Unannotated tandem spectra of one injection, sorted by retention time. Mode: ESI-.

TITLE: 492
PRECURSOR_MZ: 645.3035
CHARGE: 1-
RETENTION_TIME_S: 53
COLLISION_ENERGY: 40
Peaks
645.313 2.69%
624.823 2.78%
456.362 2.35%
386.067 2.55%
335.865 2.36%
203.087 100.00%
203.052 2.78%
202.978 2.62%
202.079 84.38%
202.058 1.86%
201.071 26.93%
193.950 2.24%
152.997 3.41%

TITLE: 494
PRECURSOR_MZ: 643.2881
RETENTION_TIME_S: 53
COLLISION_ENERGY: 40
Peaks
643.291 2.75%
222.826 2.43%
203.087 100.00%
203.052 3.48%
202.977 2.80%
202.079 92.77%
201.072 27.61%
159.022 3.26%
152.996 4.23%
123.857 2.69%
121.044 2.91%
67.067 2.46%

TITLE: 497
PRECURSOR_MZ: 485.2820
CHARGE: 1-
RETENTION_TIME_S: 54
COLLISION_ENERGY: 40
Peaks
485.278 14.10%
469.774 2.39%
203.087 100.00%
203.052 3.00%
202.079 96.14%
201.072 22.96%
121.961 2.42%
54.988 2.19%

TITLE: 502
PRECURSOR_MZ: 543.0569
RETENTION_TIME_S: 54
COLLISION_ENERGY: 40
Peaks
453.162 2.80%
336.313 2.49%
203.087 100.00%
202.979 3.27%
202.079 96.53%
201.071 35.77%

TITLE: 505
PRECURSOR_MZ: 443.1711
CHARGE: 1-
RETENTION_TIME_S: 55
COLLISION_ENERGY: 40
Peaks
443.172 10.60%
278.941 2.68%
203.087 100.00%
202.079 99.95%
201.072 34.96%
85.030 5.68%

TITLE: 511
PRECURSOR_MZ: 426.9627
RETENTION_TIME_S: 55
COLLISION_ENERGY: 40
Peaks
203.087 100.00%
203.052 3.21%
202.079 92.87%
201.072 34.42%
116.929 13.16%

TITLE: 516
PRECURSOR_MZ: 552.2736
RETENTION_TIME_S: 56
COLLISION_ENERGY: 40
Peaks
313.092 2.86%
253.216 3.52%
203.087 100.00%
202.079 98.93%
202.057 2.66%
201.072 30.91%
182.783 3.18%
85.988 3.11%
59.014 3.98%

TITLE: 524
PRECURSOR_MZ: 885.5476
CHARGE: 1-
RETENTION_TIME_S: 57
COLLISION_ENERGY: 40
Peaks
628.158 3.82%
500.003 3.05%
453.811 2.96%
279.752 2.69%
218.773 2.88%
203.087 100.00%
202.079 93.65%
202.058 4.23%
201.071 26.56%
95.958 3.46%
63.002 2.66%
60.004 2.83%

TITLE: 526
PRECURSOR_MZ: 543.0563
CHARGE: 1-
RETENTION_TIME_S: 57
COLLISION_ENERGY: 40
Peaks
338.922 2.75%
205.181 2.93%
203.087 100.00%
202.079 97.56%
202.059 1.92%
201.072 41.46%
186.808 3.93%
186.785 3.16%
152.997 6.82%
78.959 3.96%

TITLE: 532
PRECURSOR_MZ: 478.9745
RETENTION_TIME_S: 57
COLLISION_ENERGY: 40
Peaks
365.974 3.69%
282.251 3.35%
281.249 7.59%
266.289 2.89%
203.087 100.00%
202.079 94.78%
201.071 34.13%
152.072 3.58%

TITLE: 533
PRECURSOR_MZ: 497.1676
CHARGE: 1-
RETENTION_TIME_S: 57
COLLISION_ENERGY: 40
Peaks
497.168 6.87%
353.258 2.96%
317.031 2.94%
203.087 100.00%
202.079 85.45%
201.071 32.37%
172.991 3.03%
171.984 5.83%
160.133 2.96%
116.928 3.45%
95.026 2.90%

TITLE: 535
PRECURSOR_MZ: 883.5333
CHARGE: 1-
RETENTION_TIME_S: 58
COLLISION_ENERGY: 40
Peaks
248.306 3.07%
203.087 100.00%
202.079 91.70%
201.072 31.10%
174.075 2.94%
135.887 3.59%
96.908 3.15%
57.048 2.59%

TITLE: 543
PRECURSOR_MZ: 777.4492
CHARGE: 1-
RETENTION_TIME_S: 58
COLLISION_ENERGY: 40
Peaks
215.797 3.19%
203.087 100.00%
203.050 3.93%
202.079 93.21%
201.072 33.89%
71.979 3.09%

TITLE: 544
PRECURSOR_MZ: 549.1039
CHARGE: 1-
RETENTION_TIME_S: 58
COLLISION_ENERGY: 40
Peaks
549.107 3.00%
240.289 2.72%
203.087 100.00%
202.079 98.44%
201.072 30.62%
121.030 3.85%
102.056 2.64%
99.133 3.27%

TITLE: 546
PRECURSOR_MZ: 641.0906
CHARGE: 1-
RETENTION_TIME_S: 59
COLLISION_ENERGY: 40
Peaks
203.087 100.00%
203.052 3.53%
202.079 98.88%
201.071 37.45%
87.986 2.88%
63.040 3.19%
52.008 3.00%

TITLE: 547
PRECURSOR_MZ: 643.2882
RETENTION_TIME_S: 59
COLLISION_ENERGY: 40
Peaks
643.288 5.90%
203.087 100.00%
202.079 99.07%
201.072 31.32%
152.997 4.15%
52.075 3.01%

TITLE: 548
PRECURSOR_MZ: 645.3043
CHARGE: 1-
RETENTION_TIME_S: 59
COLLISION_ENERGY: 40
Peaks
645.308 6.54%
481.505 3.52%
342.745 3.63%
203.087 94.97%
202.079 100.00%
201.072 29.17%
152.996 4.67%
78.959 3.17%

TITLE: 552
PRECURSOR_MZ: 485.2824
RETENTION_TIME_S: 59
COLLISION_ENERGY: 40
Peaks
485.283 12.90%
260.783 3.01%
220.878 2.78%
203.087 100.00%
202.079 91.70%
202.056 6.43%
201.072 30.98%
65.901 3.24%
61.988 3.05%

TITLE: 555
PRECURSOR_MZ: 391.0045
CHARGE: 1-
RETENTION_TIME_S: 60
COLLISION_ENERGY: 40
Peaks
391.002 23.72%
314.846 3.35%
271.077 8.77%
245.151 3.54%
203.087 99.41%
202.079 100.00%
201.072 38.50%

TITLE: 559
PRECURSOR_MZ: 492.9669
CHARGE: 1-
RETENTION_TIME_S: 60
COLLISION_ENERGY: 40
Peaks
474.965 3.57%
353.048 8.86%
203.087 97.36%
202.079 100.00%
201.072 34.33%
134.091 2.87%
116.929 7.70%
66.947 2.93%

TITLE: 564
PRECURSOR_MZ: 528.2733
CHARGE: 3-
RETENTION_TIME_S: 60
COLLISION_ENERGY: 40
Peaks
1412.749 2.96%
616.218 2.89%
381.160 3.01%
375.032 4.03%
303.236 7.31%
203.087 91.65%
202.079 100.00%
202.056 2.35%
201.072 24.21%
101.097 2.70%
85.757 2.48%

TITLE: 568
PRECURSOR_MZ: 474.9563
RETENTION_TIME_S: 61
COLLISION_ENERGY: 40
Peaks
474.956 9.55%
324.143 2.68%
203.087 100.00%
202.079 87.89%
201.072 28.61%
179.035 7.69%
135.046 12.78%
116.074 2.72%
75.102 2.65%

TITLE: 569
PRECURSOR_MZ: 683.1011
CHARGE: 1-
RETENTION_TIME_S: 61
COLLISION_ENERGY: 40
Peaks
283.865 2.58%
203.087 100.00%
202.976 2.84%
202.079 84.23%
201.072 28.59%
59.014 4.50%
50.908 2.89%

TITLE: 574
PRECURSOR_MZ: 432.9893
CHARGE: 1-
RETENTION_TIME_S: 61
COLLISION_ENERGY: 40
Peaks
420.487 3.15%
375.030 30.59%
356.080 2.73%
271.079 6.47%
226.055 2.47%
203.087 95.07%
202.079 100.00%
202.054 3.49%
201.072 34.94%
100.979 2.52%
85.955 3.25%

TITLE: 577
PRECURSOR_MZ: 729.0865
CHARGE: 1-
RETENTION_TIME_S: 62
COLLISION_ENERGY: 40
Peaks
608.952 3.12%
353.049 33.30%
203.087 100.00%
202.979 3.29%
202.079 98.54%
201.072 34.42%
196.187 2.70%
155.135 2.84%

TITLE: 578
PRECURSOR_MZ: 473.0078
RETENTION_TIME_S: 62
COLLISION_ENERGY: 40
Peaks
391.007 6.27%
375.031 10.94%
283.090 2.67%
271.078 6.42%
203.087 100.00%
202.978 4.15%
202.079 87.50%
201.071 25.71%

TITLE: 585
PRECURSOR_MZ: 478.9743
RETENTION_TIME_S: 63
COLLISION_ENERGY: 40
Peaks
478.974 2.99%
257.024 2.69%
242.986 3.21%
203.087 100.00%
202.079 91.65%
201.071 33.64%
98.067 2.40%

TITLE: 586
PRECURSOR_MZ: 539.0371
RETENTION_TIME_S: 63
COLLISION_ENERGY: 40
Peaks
375.031 19.81%
214.774 2.65%
203.087 100.00%
202.977 2.81%
202.079 98.63%
202.055 2.25%
201.071 26.51%
148.928 2.69%
135.110 2.73%
99.988 2.84%

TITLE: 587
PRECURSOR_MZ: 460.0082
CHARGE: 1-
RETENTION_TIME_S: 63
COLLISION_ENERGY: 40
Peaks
375.030 17.02%
312.293 2.68%
203.087 100.00%
202.079 84.67%
201.072 27.29%
133.113 2.59%

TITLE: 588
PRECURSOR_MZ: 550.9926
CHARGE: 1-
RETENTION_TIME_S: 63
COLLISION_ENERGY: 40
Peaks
376.035 5.46%
375.031 16.58%
271.078 3.58%
219.082 3.88%
203.087 100.00%
202.079 97.95%
201.072 37.11%
78.017 3.20%

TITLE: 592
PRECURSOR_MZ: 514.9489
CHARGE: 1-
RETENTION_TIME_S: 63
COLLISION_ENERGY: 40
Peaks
496.731 2.74%
375.030 19.78%
271.077 5.33%
203.087 100.00%
202.977 3.54%
202.079 95.95%
201.072 25.59%
59.074 3.00%

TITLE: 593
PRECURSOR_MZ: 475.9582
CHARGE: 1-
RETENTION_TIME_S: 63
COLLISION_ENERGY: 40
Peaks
475.959 5.77%
203.087 90.19%
202.079 100.00%
201.072 25.88%
135.047 2.79%
130.946 2.35%
76.875 2.60%

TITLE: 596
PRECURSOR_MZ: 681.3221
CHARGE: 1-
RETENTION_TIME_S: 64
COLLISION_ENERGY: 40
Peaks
599.321 11.55%
474.957 3.70%
466.778 2.83%
375.026 3.70%
283.265 4.22%
241.012 3.02%
203.087 97.95%
202.079 100.00%
201.072 30.25%
152.996 4.06%
141.848 2.78%
119.981 3.11%

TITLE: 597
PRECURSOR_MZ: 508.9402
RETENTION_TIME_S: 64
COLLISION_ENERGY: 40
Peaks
436.200 2.40%
420.668 2.63%
353.049 9.12%
283.264 3.51%
203.087 100.00%
203.052 2.77%
202.079 99.90%
201.071 25.85%
172.978 2.84%
116.929 3.21%
79.958 3.01%
78.959 3.73%

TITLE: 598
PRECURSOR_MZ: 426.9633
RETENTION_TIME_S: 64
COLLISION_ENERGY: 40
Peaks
391.008 4.51%
353.050 3.13%
267.194 2.44%
263.292 2.87%
263.009 3.47%
203.087 100.00%
202.079 90.87%
201.072 29.17%
194.907 3.75%
116.928 20.19%

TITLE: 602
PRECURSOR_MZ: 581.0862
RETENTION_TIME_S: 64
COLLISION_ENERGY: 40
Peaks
581.087 4.82%
375.031 42.43%
353.050 2.73%
271.078 7.85%
222.989 3.06%
203.087 100.00%
202.079 93.70%
201.072 21.92%
94.026 2.65%

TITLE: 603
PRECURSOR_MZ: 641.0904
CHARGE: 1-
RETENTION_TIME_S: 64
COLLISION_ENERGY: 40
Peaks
558.100 3.25%
412.836 3.24%
203.087 95.02%
202.079 100.00%
202.058 2.07%
201.072 28.00%
94.997 4.63%

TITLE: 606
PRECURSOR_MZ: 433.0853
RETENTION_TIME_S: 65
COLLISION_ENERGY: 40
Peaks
433.085 52.88%
375.032 28.96%
271.078 5.89%
205.048 18.41%
203.087 100.00%
203.051 3.43%
202.079 98.93%
202.056 1.85%
201.072 30.66%
62.980 2.61%

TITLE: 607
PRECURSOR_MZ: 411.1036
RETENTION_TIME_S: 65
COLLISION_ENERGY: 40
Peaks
411.102 20.54%
375.085 3.90%
375.031 44.43%
353.049 25.59%
271.078 9.56%
245.041 7.95%
205.049 3.77%
203.087 94.92%
202.103 4.71%
202.079 100.00%
202.053 3.22%
201.071 31.42%
201.050 3.63%
183.066 46.51%
139.076 24.27%
79.958 4.07%

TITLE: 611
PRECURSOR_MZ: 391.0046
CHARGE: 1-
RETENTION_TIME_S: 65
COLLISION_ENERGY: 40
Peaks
391.004 60.99%
327.044 4.74%
271.077 26.73%
243.083 6.53%
203.087 99.71%
202.079 100.00%
201.071 30.62%

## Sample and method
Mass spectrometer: Thermo Orbitrap Exploris 120
Run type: pooled QC
Sample: material: Colon; chromatography: HILIC; Atlantis Premier BEH Z-HILIC Column (2.1 × 100 mm, 1.7 μm)
Title: Metabolic Flux Analysis of Glycolysis and the Pentose Phosphate Pathway Using U-¹³C-Glucose Stable Isotope Tracing in WT type and TIGAR-knockout HIEC-6 cells
